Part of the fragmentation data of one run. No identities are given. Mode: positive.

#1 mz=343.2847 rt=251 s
100.9995 ... 20
119.0415 ... 27
123.0357 ... 7
143.0393 ... 5
162.8210 ... 10
183.0208 ... 5
199.1646 ... 5
201.1647 ... 21
202.9928 ... 12
211.1007 ... 8
221.1790 ... 6
223.0439 ... 7
225.2355 ... 10
231.1244 ... 100
240.2452 ... 39
243.0231 ... 65
245.1339 ... 7
253.1643 ... 4
255.1499 ... 43
258.0394 ... 12
258.9299 ... 15
263.0594 ... 4
269.1688 ... 7
279.1835 ... 10
283.0967 ... 14
285.1175 ... 18
297.2853 ... 24
297.9713 ... 8
299.0872 ... 26
299.9413 ... 5
302.1097 ... 7
307.0258 ... 12
311.0257 ... 16
325.1104 ... 74
326.2317 ... 13
327.1534 ... 11

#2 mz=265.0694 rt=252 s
121.1336 ... 2
123.1279 ... 2
125.0167 ... 2
131.0957 ... 5
133.0141 ... 6
135.0176 ... 5
141.1319 ... 2
142.0097 ... 2
148.9941 ... 3
151.1005 ... 2
153.0977 ... 2
159.1029 ... 2
163.1433 ... 2
165.1171 ... 2
167.1215 ... 3
169.0891 ... 4
177.0995 ... 5
181.1137 ... 4
187.1756 ... 4
191.1161 ... 3
193.0899 ... 4
197.0139 ... 2
199.0087 ... 2
201.1221 ... 2
205.1937 ... 8
206.1237 ... 31
207.0865 ... 13
209.0861 ... 4
219.1905 ... 14
220.0655 ... 2
220.9350 ... 2
229.1265 ... 9
233.0971 ... 6
237.0835 ... 12
247.0424 ... 100
248.0557 ... 12

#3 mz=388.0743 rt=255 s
118.9727 ... 3
138.0501 ... 2
138.8242 ... 2
201.1241 ... 3
212.0745 ... 4
234.1398 ... 2
248.0655 ... 2
250.1041 ... 3
255.2634 ... 3
256.0560 ... 5
257.2349 ... 2
265.1352 ... 4
268.8671 ... 9
272.1358 ... 3
276.0163 ... 4
288.1335 ... 2
299.1379 ... 4
302.8773 ... 5
305.1816 ... 2
305.9537 ... 5
312.3697 ... 6
314.1485 ... 4
318.3177 ... 4
325.0242 ... 4
327.1881 ... 5
328.0678 ... 6
328.9586 ... 3
330.0779 ... 5
343.9490 ... 19
344.8588 ... 3
352.2870 ... 3
353.2506 ... 7
355.1884 ... 2
369.7658 ... 73
371.1376 ... 100
372.1908 ... 4

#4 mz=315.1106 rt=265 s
128.9997 ... 7
149.1172 ... 5
160.1597 ... 4
161.2036 ... 4
166.9569 ... 7
174.9818 ... 5
181.0091 ... 9
187.1794 ... 8
191.2266 ... 3
193.2327 ... 3
213.0444 ... 6
227.0393 ... 5
228.0968 ... 6
233.0951 ... 5
237.0643 ... 6
241.1302 ... 27
243.0417 ... 3
244.2156 ... 4
249.1010 ... 6
252.8134 ... 6
255.2448 ... 11
257.0773 ... 7
259.2823 ... 5
267.0646 ... 6
269.1509 ... 44
271.1149 ... 21
273.1886 ... 8
274.0180 ... 10
279.0277 ... 6
280.0979 ... 5
283.0895 ... 8
284.2923 ... 11
285.3266 ... 12
297.1170 ... 100
298.0162 ... 28
313.1214 ... 4

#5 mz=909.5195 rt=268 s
212.1133 ... 51
266.9995 ... 27
282.0090 ... 16
356.9204 ... 36
429.0457 ... 19
430.2551 ... 28
432.1219 ... 53
572.0314 ... 20
601.6627 ... 16
618.0428 ... 18
625.3528 ... 17
632.9555 ... 39
649.5420 ... 100
673.2310 ... 18
698.4042 ... 78
789.6023 ... 15
797.1807 ... 24
803.7842 ... 15
820.1060 ... 25
822.5468 ... 14
823.9259 ... 87
825.0824 ... 32
845.1212 ... 13
846.4773 ... 23
849.0117 ... 41
850.6317 ... 16
851.5017 ... 25
864.2889 ... 24
865.9453 ... 81
870.6936 ... 15
876.3790 ... 15
879.4584 ... 15
887.2217 ... 18
888.4135 ... 41
892.3213 ... 33
900.6310 ... 15

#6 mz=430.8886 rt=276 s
99.0730 ... 1
208.9757 ... 10
210.8900 ... 5
318.8764 ... 44
320.8956 ... 100
321.7445 ... 1
343.1328 ... 1
373.1710 ... 4
375.0778 ... 2
386.9375 ... 1
412.2773 ... 1
413.0593 ... 5

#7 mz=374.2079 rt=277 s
238.1730 ... 2
274.1299 ... 4
286.0434 ... 20
288.8781 ... 3
291.9311 ... 2
304.0902 ... 76
311.1400 ... 1
330.0445 ... 2
339.1433 ... 2
356.1356 ... 100
357.0390 ... 24
358.0043 ... 2

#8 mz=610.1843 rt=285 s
128.9535 ... 8
139.8431 ... 3
147.0644 ... 3
149.0447 ... 46
150.9229 ... 3
167.0549 ... 10
187.9472 ... 3
219.2776 ... 2
221.0843 ... 55
225.0420 ... 6
239.0949 ... 27
266.9991 ... 17
268.9782 ... 5
281.0507 ... 33
285.0093 ... 100
299.0613 ... 38
326.9663 ... 5
338.7935 ... 2
344.9754 ... 16
355.0696 ... 97
359.0231 ... 4
362.3298 ... 2
375.8289 ... 2
400.9839 ... 26
415.0376 ... 7
416.3615 ... 2
418.9945 ... 11
451.4696 ... 2
460.9663 ... 3
490.7194 ... 2

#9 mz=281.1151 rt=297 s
92.9882 ... 1
104.0587 ... 1
104.9919 ... 1
105.0335 ... 1
106.0397 ... 1
106.8919 ... 1
125.9065 ... 1
179.1448 ... 1
185.1677 ... 1
198.1921 ... 1
223.1568 ... 1
263.2008 ... 1
281.1150 ... 100

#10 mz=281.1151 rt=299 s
105.0605 ... 2
111.1293 ... 1
141.1192 ... 2
142.1832 ... 3
147.1128 ... 2
160.9952 ... 4
165.0631 ... 5
175.0313 ... 4
179.2211 ... 4
183.2082 ... 3
184.9830 ... 1
186.9895 ... 1
193.0919 ... 3
195.1029 ... 1
197.1142 ... 2
206.2360 ... 1
207.1024 ... 4
209.9907 ... 2
217.0624 ... 5
221.1483 ... 15
222.9185 ... 6
235.2504 ... 12
237.0744 ... 1
238.1853 ... 3
239.2456 ... 2
239.8737 ... 1
240.8503 ... 3
245.1389 ... 16
245.8732 ... 2
249.0857 ... 5
251.0107 ... 3
253.0777 ... 5
263.0963 ... 100
264.0796 ... 9

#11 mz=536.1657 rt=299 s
106.8916 ... 1
128.0103 ... 1
128.9535 ... 4
147.0653 ... 5
149.0449 ... 65
167.0554 ... 13
184.8877 ... 2
221.0839 ... 16
223.0638 ... 9
225.0421 ... 4
239.0948 ... 6
281.0511 ... 93
299.0616 ... 100
307.7875 ... 2
326.9668 ... 7
341.0169 ... 12
344.9763 ... 26
359.0283 ... 17
415.0367 ... 50
503.1061 ... 4

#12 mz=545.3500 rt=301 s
182.1376 ... 6
209.1747 ... 7
268.9119 ... 7
299.2128 ... 10
330.1499 ... 7
345.0359 ... 8
363.1075 ... 8
399.9879 ... 9
401.2729 ... 6
405.2051 ... 6
410.0114 ... 9
424.1631 ... 8
426.8659 ... 7
428.0526 ... 6
440.0228 ... 7
441.1132 ... 17
445.1709 ... 10
459.3855 ... 11
460.3297 ... 8
461.1072 ... 77
463.1761 ... 10
471.3546 ... 8
481.9272 ... 10
483.3042 ... 15
484.9258 ... 26
486.7124 ... 17
500.9747 ... 34
502.0887 ... 15
510.1778 ... 29
513.6028 ... 12
515.2848 ... 14
516.4553 ... 17
520.7969 ... 6
527.1042 ... 100
528.0933 ... 84
536.5964 ... 6

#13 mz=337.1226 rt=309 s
91.1075 ... 14
105.0726 ... 2
137.1400 ... 4
145.0016 ... 3
179.1180 ... 2
186.9954 ... 2
193.0377 ... 7
197.1417 ... 6
203.2014 ... 3
206.0383 ... 2
215.0582 ... 3
217.0465 ... 2
221.0448 ... 2
231.0576 ... 33
232.1926 ... 1
233.0517 ... 3
235.1978 ... 2
245.2497 ... 2
251.1337 ... 2
253.0551 ... 2
259.0804 ... 38
263.2406 ... 3
275.1758 ... 5
276.8644 ... 4
279.0971 ... 9
280.9924 ... 2
283.0771 ... 2
291.2075 ... 5
295.1391 ... 3
301.1967 ... 5
305.1382 ... 3
309.1153 ... 18
319.0961 ... 100
320.3071 ... 7
321.3654 ... 2
335.0736 ... 2

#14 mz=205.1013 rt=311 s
59.0495 ... 2
95.0722 ... 5
132.0429 ... 4
132.9957 ... 100
145.1326 ... 6
146.9301 ... 21
147.9374 ... 4
149.0298 ... 18
163.1499 ... 7
163.9877 ... 39
175.1063 ... 4
177.1360 ... 4
187.1301 ... 37
187.9743 ... 20
198.8757 ... 5
200.1393 ... 3
201.2035 ... 8
202.0227 ... 10
203.1824 ... 12

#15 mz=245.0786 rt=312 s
83.0266 ... 3
117.1415 ... 11
121.9539 ... 6
125.0644 ... 10
131.1575 ... 10
133.0429 ... 18
135.1215 ... 5
142.9687 ... 7
146.1879 ... 8
151.0983 ... 5
157.0880 ... 5
159.0876 ... 4
161.0900 ... 16
163.0254 ... 12
169.1046 ... 10
171.1286 ... 32
172.9766 ... 11
177.2096 ... 7
181.0837 ... 11
185.1241 ... 11
185.9272 ... 17
187.0888 ... 19
189.1190 ... 6
197.0236 ... 9
199.1416 ... 15
200.1641 ... 7
201.1203 ... 17
203.1640 ... 14
204.0087 ... 5
207.2036 ... 11
209.1227 ... 27
213.0857 ... 36
217.1307 ... 27
226.1404 ... 6
227.0291 ... 100
227.9498 ... 52

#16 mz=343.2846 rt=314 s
101.1321 ... 5
119.0481 ... 24
129.0583 ... 5
152.0999 ... 6
161.1525 ... 7
181.1279 ... 7
182.9662 ... 8
193.0736 ... 10
218.9944 ... 6
220.9862 ... 12
223.2306 ... 15
227.0630 ... 6
231.0539 ... 99
239.1938 ... 7
240.2259 ... 41
243.0048 ... 67
246.0488 ... 6
255.2368 ... 9
261.1999 ... 8
265.1130 ... 14
266.2851 ... 5
269.2909 ... 5
273.1003 ... 14
283.0721 ... 15
285.0437 ... 20
286.0121 ... 8
287.2100 ... 15
297.1130 ... 20
298.9000 ... 15
301.1247 ... 8
306.9752 ... 9
311.0805 ... 10
315.2777 ... 7
321.7781 ... 7
325.1529 ... 100
326.0564 ... 19

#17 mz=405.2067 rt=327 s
165.0860 ... 1
204.9655 ... 2
207.1246 ... 2
217.1873 ... 2
265.1840 ... 1
267.1275 ... 2
291.1317 ... 2
299.1640 ... 4
309.1849 ... 2
327.1230 ... 100
341.3654 ... 1
343.1657 ... 5
345.1568 ... 33
369.2985 ... 5
387.1646 ... 14
388.1065 ... 2

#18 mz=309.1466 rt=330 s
105.0625 ... 7
117.0826 ... 3
138.0913 ... 2
141.0407 ... 2
157.1743 ... 2
167.0838 ... 4
171.2065 ... 2
174.2095 ... 2
175.1457 ... 10
179.9267 ... 2
185.0882 ... 3
193.2108 ... 5
195.0924 ... 2
199.0524 ... 2
207.2320 ... 1
231.0748 ... 5
232.9816 ... 6
235.2177 ... 4
238.2105 ... 3
243.0146 ... 2
249.1569 ... 9
250.0703 ... 2
251.1393 ... 6
252.9850 ... 2
255.2497 ... 2
261.2320 ... 4
263.2427 ... 4
265.0656 ... 3
267.0931 ... 10
271.2711 ... 10
273.1854 ... 8
277.2789 ... 10
281.0162 ... 2
282.2439 ... 4
291.1596 ... 100
292.0891 ... 13

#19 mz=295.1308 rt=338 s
105.1017 ... 1
121.0623 ... 1
137.1307 ... 1
139.1211 ... 2
145.0666 ... 1
151.1637 ... 2
155.1874 ... 2
156.9779 ... 2
159.1371 ... 2
165.0906 ... 1
169.0378 ... 1
173.0293 ... 3
175.1788 ... 3
177.1318 ... 1
179.1127 ... 1
183.1374 ... 5
193.1928 ... 2
207.1355 ... 2
211.2028 ... 1
217.2644 ... 2
221.1387 ... 6
225.1584 ... 1
231.2220 ... 3
235.1225 ... 4
237.0860 ... 2
239.1760 ... 4
241.2190 ... 2
247.0638 ... 1
249.2590 ... 10
250.9794 ... 2
257.1277 ... 1
259.1335 ... 11
263.0365 ... 6
267.2509 ... 7
277.1666 ... 100
278.0633 ... 4

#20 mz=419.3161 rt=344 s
85.1211 ... 16
127.0891 ... 66
149.0744 ... 13
174.1656 ... 2
213.1065 ... 2
265.1179 ... 3
274.0304 ... 5
275.0935 ... 100
276.1280 ... 2
282.1413 ... 2
285.0327 ... 2
289.1953 ... 3
292.2815 ... 3
293.1697 ... 54
296.9195 ... 3
304.0335 ... 2
335.1408 ... 3
337.2458 ... 2
345.1099 ... 2
356.9285 ... 3
359.2662 ... 4
360.0453 ... 3
361.1757 ... 2
363.1802 ... 2
373.2891 ... 3
374.7438 ... 5
376.8878 ... 3
383.1670 ... 2
384.3791 ... 5
387.2999 ... 5
388.3597 ... 2
389.1538 ... 3
401.1139 ... 30
402.1319 ... 19
403.0255 ... 5
410.9261 ... 4

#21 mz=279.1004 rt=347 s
105.0330 ... 5
117.1595 ... 7
143.1515 ... 3
145.0801 ... 14
147.0137 ... 5
148.9738 ... 10
151.1189 ... 4
153.9433 ... 2
154.9716 ... 3
157.0750 ... 4
159.0064 ... 13
161.1144 ... 19
165.0506 ... 2
167.0581 ... 5
173.0879 ... 7
174.0357 ... 2
175.0983 ... 4
197.1172 ... 2
201.1152 ... 3
203.1960 ... 10
204.1625 ... 3
205.0900 ... 33
215.1192 ... 2
217.0471 ... 2
219.1991 ... 6
221.0908 ... 5
233.1604 ... 13
235.0346 ... 2
237.0993 ... 2
237.8887 ... 4
243.1184 ... 20
247.1287 ... 8
249.1605 ... 5
251.1654 ... 3
261.1069 ... 100
262.1686 ... 5

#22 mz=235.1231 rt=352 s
90.9720 ... 2
105.1065 ... 9
107.1471 ... 1
112.8555 ... 1
115.0344 ... 1
121.0533 ... 3
123.0980 ... 2
127.1032 ... 2
128.8469 ... 3
133.1130 ... 3
135.0951 ... 1
137.0292 ... 2
139.1163 ... 2
149.1308 ... 2
151.0068 ... 4
155.0638 ... 1
157.1331 ... 10
165.1728 ... 2
175.1037 ... 7
176.0984 ... 1
177.2288 ... 3
179.1048 ... 5
189.1291 ... 9
191.2026 ... 6
192.0568 ... 4
193.0367 ... 19
194.0148 ... 2
199.2102 ... 10
203.0455 ... 2
205.1172 ... 5
207.1510 ... 21
216.1208 ... 5
217.0927 ... 100
217.9930 ... 9

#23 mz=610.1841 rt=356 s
113.9110 ... 1
149.0447 ... 17
167.0542 ... 3
221.0842 ... 28
225.0422 ... 2
239.0948 ... 13
257.8725 ... 1
266.9984 ... 5
281.0508 ... 15
285.0094 ... 30
286.9514 ... 1
299.0615 ... 18
305.9283 ... 1
344.9757 ... 4
355.0697 ... 100
359.0246 ... 1
363.7727 ... 1
385.4070 ... 1
400.9841 ... 10
415.0360 ... 8
418.9936 ... 7
455.7943 ... 1

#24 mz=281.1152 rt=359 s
83.0565 ... 1
105.0333 ... 5
123.1230 ... 2
125.0266 ... 2
135.0107 ... 2
137.1000 ... 2
143.0524 ... 3
147.1863 ... 4
149.0646 ... 1
151.1718 ... 2
154.9823 ... 1
161.0714 ... 5
163.1387 ... 2
167.0961 ... 3
169.2052 ... 1
179.0634 ... 3
189.1226 ... 2
221.0468 ... 4
223.0281 ... 11
224.9716 ... 2
235.1938 ... 11
237.0807 ... 4
239.2292 ... 2
245.1042 ... 8
249.1628 ... 4
250.9792 ... 3
253.1479 ... 8
255.1680 ... 2
262.0103 ... 6
263.1126 ... 100
264.0509 ... 6
271.2679 ... 2
279.1124 ... 1

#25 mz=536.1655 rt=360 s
106.8934 ... 1
113.0602 ... 3
116.8447 ... 1
147.0659 ... 3
149.0448 ... 59
152.1488 ... 1
167.0555 ... 12
182.1959 ... 1
205.9070 ... 1
206.0090 ... 1
221.0842 ... 11
223.0636 ... 10
225.0423 ... 4
239.0949 ... 4
281.0508 ... 81
297.0821 ... 2
299.0615 ... 100
326.9656 ... 6
341.0180 ... 12
344.9763 ... 23
355.0730 ... 2
359.0288 ... 16
371.1046 ... 1
403.7530 ... 1
415.0363 ... 44
503.1069 ... 2

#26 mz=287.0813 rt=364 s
105.0672 ... 2
113.0981 ... 2
151.0415 ... 4
155.1921 ... 6
159.1286 ... 3
163.1853 ... 2
165.1754 ... 2
171.1042 ... 2
174.0113 ... 2
177.0522 ... 100
178.2083 ... 3
184.9278 ... 1
195.0257 ... 3
199.2039 ... 3
213.1933 ... 2
217.1548 ... 28
223.1694 ... 5
225.2147 ... 6
226.9182 ... 10
228.1081 ... 2
229.1517 ... 3
237.1131 ... 1
241.1801 ... 5
243.0369 ... 6
243.9846 ... 3
245.0394 ... 8
249.1182 ... 1
251.3156 ... 2
252.2802 ... 3
255.1584 ... 3
256.1758 ... 2
257.0310 ... 1
259.2116 ... 8
269.1920 ... 36
270.2332 ... 4
271.2242 ... 4

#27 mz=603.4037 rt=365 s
197.0891 ... 1
239.0368 ... 1
287.1022 ... 1
291.1418 ... 1
298.9134 ... 1
319.3356 ... 2
347.2767 ... 1
348.8372 ... 1
365.1338 ... 1
385.0448 ... 2
437.2686 ... 1
456.4576 ... 1
485.2534 ... 1
505.7746 ... 3
518.3287 ... 3
529.4427 ... 2
530.9456 ... 2
540.0883 ... 3
542.7618 ... 5
543.6278 ... 1
545.2839 ... 100
557.1683 ... 2
558.5871 ... 2
559.2516 ... 2
560.9433 ... 2
565.3091 ... 2
565.9636 ... 1
566.9714 ... 2
567.8168 ... 2
573.4000 ... 1
575.9572 ... 1
581.8372 ... 1
585.2293 ... 18
586.2606 ... 6
591.7485 ... 2
594.3389 ... 3

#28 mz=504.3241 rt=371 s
389.9422 ... 1
415.0807 ... 1
416.2491 ... 2
419.1801 ... 4
420.1653 ... 1
427.0807 ... 2
443.9506 ... 3
444.9091 ... 3
446.2556 ... 5
448.2828 ... 1
459.4835 ... 3
460.2455 ... 1
461.0291 ... 1
468.2631 ... 3
469.2972 ... 3
472.2639 ... 1
486.0644 ... 10
487.2231 ... 100
488.1937 ... 3
495.9219 ... 5

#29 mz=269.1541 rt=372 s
91.0849 ... 4
105.1046 ... 2
117.0581 ... 1
119.0200 ... 27
125.1687 ... 1
131.0942 ... 2
133.0815 ... 11
135.0721 ... 1
137.0959 ... 2
149.0956 ... 3
150.9852 ... 81
154.9981 ... 1
181.0973 ... 1
191.1951 ... 2
193.0199 ... 1
199.1597 ... 1
205.1611 ... 3
209.0572 ... 4
210.1445 ... 1
211.0201 ... 2
213.2344 ... 1
215.1729 ... 2
223.1367 ... 4
225.0433 ... 2
233.1273 ... 13
234.0883 ... 2
237.1914 ... 4
241.1460 ... 2
251.1461 ... 100
252.2914 ... 2

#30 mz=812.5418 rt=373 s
207.9530 ... 85
283.0224 ... 3
356.1217 ... 2
381.4641 ... 4
454.2263 ... 5
456.1063 ... 4
472.8517 ... 4
505.7802 ... 4
507.5023 ... 4
512.0751 ... 3
525.1758 ... 3
528.3586 ... 8
530.4012 ... 5
605.5262 ... 88
606.6121 ... 4
627.5452 ... 43
645.4459 ... 18
656.4547 ... 5
680.1593 ... 3
714.6274 ... 72
725.5225 ... 100
727.2102 ... 10
729.4512 ... 4
736.6158 ... 3
741.1014 ... 3
749.2365 ... 6
754.2125 ... 6
768.4042 ... 11
774.7050 ... 4
776.4426 ... 5
794.5601 ... 17
795.3008 ... 8
798.2252 ... 4
798.9707 ... 3
802.2212 ... 6
812.5426 ... 20

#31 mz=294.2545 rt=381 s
98.0495 ... 1
142.1545 ... 3
152.0745 ... 1
154.0898 ... 12
156.0835 ... 1
166.1262 ... 2
176.0851 ... 1
185.9917 ... 1
192.1624 ... 1
194.1866 ... 2
195.1496 ... 15
195.9355 ... 1
204.0658 ... 1
206.1906 ... 1
210.1931 ... 3
212.1835 ... 5
221.1351 ... 2
224.1375 ... 100
233.1732 ... 2
234.0807 ... 5
235.0798 ... 3
236.0564 ... 1
237.1717 ... 2
247.1127 ... 6
249.1235 ... 4
250.8190 ... 1
258.2043 ... 2
259.1807 ... 3
263.1335 ... 3
265.1750 ... 2
266.1475 ... 4
267.3021 ... 2
276.1921 ... 47
277.1662 ... 38
278.0723 ... 1
286.0229 ... 1

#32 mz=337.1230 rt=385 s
91.0270 ... 24
105.0774 ... 12
143.0935 ... 3
145.1103 ... 4
167.1448 ... 3
173.1273 ... 3
175.1840 ... 3
191.0852 ... 6
197.0729 ... 4
201.1528 ... 6
203.2317 ... 9
215.0317 ... 4
219.0161 ... 7
231.0797 ... 42
233.1136 ... 19
241.2354 ... 4
257.0289 ... 5
259.0587 ... 74
261.2592 ... 13
263.1591 ... 9
267.1754 ... 6
275.1005 ... 5
277.1010 ... 11
279.0545 ... 17
291.1537 ... 7
291.8518 ... 3
293.2615 ... 4
294.9839 ... 9
296.0182 ... 3
301.2220 ... 9
305.1163 ... 13
307.9902 ... 3
309.1337 ... 35
310.2657 ... 3
319.1963 ... 100
320.2863 ... 11

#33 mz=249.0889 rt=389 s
105.0580 ... 14
107.0906 ... 1
113.1351 ... 3
121.1240 ... 20
129.0985 ... 5
135.1143 ... 5
143.1643 ... 3
145.1175 ... 2
147.0186 ... 7
149.1138 ... 2
151.1441 ... 2
153.0946 ... 6
161.0881 ... 8
165.0961 ... 10
171.1031 ... 3
175.1774 ... 3
176.1499 ... 8
179.1486 ... 5
181.0833 ... 1
187.1832 ... 5
188.1651 ... 1
189.1356 ... 20
190.1340 ... 2
191.1889 ... 11
195.1660 ... 3
201.0904 ... 3
203.1768 ... 44
205.2119 ... 5
207.2235 ... 20
213.1730 ... 25
216.9485 ... 2
220.1750 ... 3
221.1783 ... 42
221.9286 ... 1
231.1511 ... 100
232.1180 ... 3

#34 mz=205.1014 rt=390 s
105.0626 ... 9
131.0733 ... 7
133.0902 ... 31
135.1147 ... 24
145.0952 ... 7
147.0963 ... 22
148.1322 ... 6
149.1025 ... 55
163.0810 ... 17
163.9980 ... 73
177.1638 ... 11
187.0814 ... 100
188.1116 ... 16
200.0403 ... 16
201.1461 ... 4
202.2495 ... 3

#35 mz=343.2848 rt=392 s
101.1264 ... 4
105.0149 ... 28
118.9664 ... 7
121.0681 ... 9
175.1821 ... 3
183.9463 ... 3
207.1079 ... 3
211.0769 ... 5
221.0824 ... 36
223.1796 ... 18
229.1316 ... 4
231.1166 ... 35
234.9806 ... 3
239.0733 ... 9
240.2725 ... 16
243.0360 ... 52
249.0536 ... 4
255.1572 ... 8
261.0349 ... 6
265.1524 ... 13
269.1054 ... 6
281.2543 ... 4
283.0556 ... 11
285.1265 ... 12
287.1259 ... 14
297.2141 ... 8
298.2023 ... 7
299.3107 ... 9
301.1025 ... 6
302.1729 ... 4
307.3034 ... 4
311.1495 ... 6
315.1451 ... 18
325.1043 ... 100
326.2722 ... 7
326.9383 ... 3

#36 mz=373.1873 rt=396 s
111.0424 ... 3
155.1239 ... 3
157.0847 ... 3
169.1456 ... 11
173.0365 ... 2
187.0294 ... 100
188.0844 ... 3
219.1219 ... 3
223.1551 ... 3
227.0791 ... 40
233.1931 ... 6
234.2274 ... 3
235.1317 ... 2
237.1890 ... 3
239.1652 ... 3
243.0943 ... 3
245.1405 ... 5
251.1212 ... 5
253.0880 ... 2
260.8618 ... 5
263.0014 ... 9
269.1049 ... 2
288.1370 ... 4
289.1660 ... 2
313.1634 ... 15
314.1830 ... 2
315.1923 ... 5
316.2137 ... 3
328.8572 ... 6
337.2422 ... 14
338.1635 ... 3
341.4066 ... 3
355.1757 ... 61
356.2039 ... 14
357.0641 ... 20
364.6831 ... 3

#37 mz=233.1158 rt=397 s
91.1258 ... 1
105.0472 ... 8
107.0790 ... 4
109.1247 ... 7
111.0995 ... 5
117.1292 ... 2
129.0651 ... 31
135.0893 ... 3
137.1698 ... 3
145.1149 ... 3
147.1281 ... 4
148.1646 ... 5
149.1627 ... 8
161.0133 ... 2
167.1356 ... 5
171.0257 ... 6
173.1511 ... 9
175.0372 ... 12
177.0628 ... 15
179.1117 ... 4
187.0249 ... 15
189.1296 ... 6
191.0764 ... 2
195.2285 ... 3
196.0906 ... 1
197.2403 ... 4
203.1243 ... 2
205.0919 ... 27
215.1170 ... 100
216.0471 ... 11
218.0978 ... 3

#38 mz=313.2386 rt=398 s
91.1075 ... 4
111.1346 ... 2
129.0862 ... 6
137.1165 ... 1
138.1594 ... 2
149.0273 ... 4
179.1614 ... 2
181.0859 ... 2
183.0670 ... 14
193.1851 ... 2
201.1945 ... 8
203.1866 ... 2
205.0110 ... 45
207.1362 ... 2
211.1386 ... 2
217.1224 ... 2
221.1735 ... 2
225.0827 ... 3
235.0912 ... 4
237.1451 ... 1
239.1377 ... 10
241.2080 ... 2
243.1367 ... 4
250.1193 ... 2
253.2339 ... 4
255.1390 ... 2
257.1656 ... 5
267.1397 ... 10
269.2724 ... 2
271.2393 ... 3
277.2667 ... 13
281.2675 ... 6
283.0981 ... 2
285.3148 ... 2
295.2725 ... 100
296.3088 ... 6

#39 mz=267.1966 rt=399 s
105.0871 ... 3
120.9880 ... 2
123.1241 ... 2
127.1087 ... 1
133.0659 ... 1
135.1213 ... 1
145.0893 ... 1
147.1444 ... 5
149.0912 ... 1
155.0974 ... 4
165.0467 ... 2
167.0525 ... 2
169.0504 ... 2
171.0984 ... 1
173.0541 ... 1
182.8966 ... 1
189.0814 ... 2
193.1258 ... 3
203.1040 ... 2
207.1878 ... 7
209.0883 ... 4
211.0008 ... 49
221.0983 ... 11
225.1369 ... 2
231.1191 ... 10
235.0276 ... 5
237.1355 ... 1
239.0886 ... 6
249.1313 ... 100
250.0986 ... 4

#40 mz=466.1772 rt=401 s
151.0833 ... 1
233.1055 ... 1
291.9940 ... 1
308.9640 ... 1
311.3139 ... 2
329.9703 ... 1
346.1183 ... 2
353.9966 ... 1
363.8572 ... 1
368.6556 ... 1
376.8595 ... 2
381.0143 ... 7
390.1574 ... 2
393.1773 ... 3
405.3454 ... 1
407.1621 ... 1
407.9959 ... 2
416.0316 ... 1
420.3703 ... 3
421.2918 ... 3
421.9648 ... 5
422.9234 ... 2
425.0947 ... 1
431.1830 ... 1
434.2098 ... 3
447.3878 ... 2
448.2619 ... 15
449.1307 ... 100
451.5054 ... 2

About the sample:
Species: Homo sapiens
MS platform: LTQ Orbitrap Velos
Method: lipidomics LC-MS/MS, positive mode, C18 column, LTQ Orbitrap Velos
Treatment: mock infection
Extract: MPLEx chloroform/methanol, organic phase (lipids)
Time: 0 h
Strain: Calu-3
Material: cultured lung cells, lipid extract
Project: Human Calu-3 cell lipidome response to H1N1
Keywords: omics, lipidomics, H7N9
